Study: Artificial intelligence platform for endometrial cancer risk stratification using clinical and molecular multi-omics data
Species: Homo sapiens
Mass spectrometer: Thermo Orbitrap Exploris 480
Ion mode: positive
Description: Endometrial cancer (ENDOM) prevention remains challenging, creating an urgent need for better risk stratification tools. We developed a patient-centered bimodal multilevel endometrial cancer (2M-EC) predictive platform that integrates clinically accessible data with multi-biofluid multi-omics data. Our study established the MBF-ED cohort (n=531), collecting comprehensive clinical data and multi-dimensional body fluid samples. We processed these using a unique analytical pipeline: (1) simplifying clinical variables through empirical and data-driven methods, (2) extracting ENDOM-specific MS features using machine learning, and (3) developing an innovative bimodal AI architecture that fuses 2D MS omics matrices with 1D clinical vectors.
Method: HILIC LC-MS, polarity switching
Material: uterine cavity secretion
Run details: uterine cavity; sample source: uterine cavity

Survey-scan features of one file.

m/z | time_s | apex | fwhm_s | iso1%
1120.334 | 506 | 1.7e6 | 7 | -
1121.870 | 506 | 1.0e6 | 3 | -
1121.933 | 506 | 7.9e5 | 6 | -
730.238 | 507 | 2.4e6 | 7 | 33
1120.198 | 507 | 8.3e5 | 3 | 229
1050.187 | 507 | 8.0e5 | 3 | -
865.628 | 508 | 2.4e6 | 3 | -
808.248 | 508 | 7.3e5 | 4 | -
889.121 | 508 | 6.9e5 | 3 | 98
512.416 | 509 | 5.9e6 | 5 | 32
304.300 | 509 | 5.4e6 | 5 | -
468.389 | 509 | 3.4e6 | 5 | -
293.259 | 509 | 1.6e6 | 3 | -
872.277 | 509 | 1.4e6 | 6 | 65
584.473 | 509 | 1.2e6 | 5 | -
76.580 | 509 | 1.1e6 | 6 | -
407.337 | 509 | 1.0e6 | 3 | -
711.193 | 509 | 7.0e5 | 5 | -
996.705 | 509 | 6.9e5 | 5 | -
705.185 | 510 | 2.7e6 | 6 | 39
85.029 | 510 | 1.5e6 | 7 | -
684.256 | 510 | 1.2e6 | 5 | -
591.151 | 510 | 1.0e6 | 6 | -
540.447 | 510 | 9.6e5 | 7 | -
809.170 | 510 | 7.6e5 | 5 | -
276.156 | 510 | 8.5e5 | 5 | -
1135.596 | 510 | 7.7e5 | 7 | -
97.029 | 510 | 6.2e5 | 7 | -
257.075 | 510 | 5.5e5 | 38 | -
496.340 | 511 | 7.9e5 | 7 | -
848.631 | 511 | 5.6e5 | 7 | -
993.897 | 512 | 8.4e5 | 6 | -
948.215 | 512 | 6.6e5 | 3 | -
104.107 | 514 | 6.9e6 | 3 | -
204.123 | 514 | 6.2e6 | 3 | -
268.104 | 514 | 3.7e6 | 3 | -
349.225 | 514 | 2.9e6 | 3 | -
334.255 | 514 | 2.7e6 | 3 | -
258.111 | 514 | 1.6e6 | 3 | -
90.055 | 514 | 1.5e6 | 4 | -
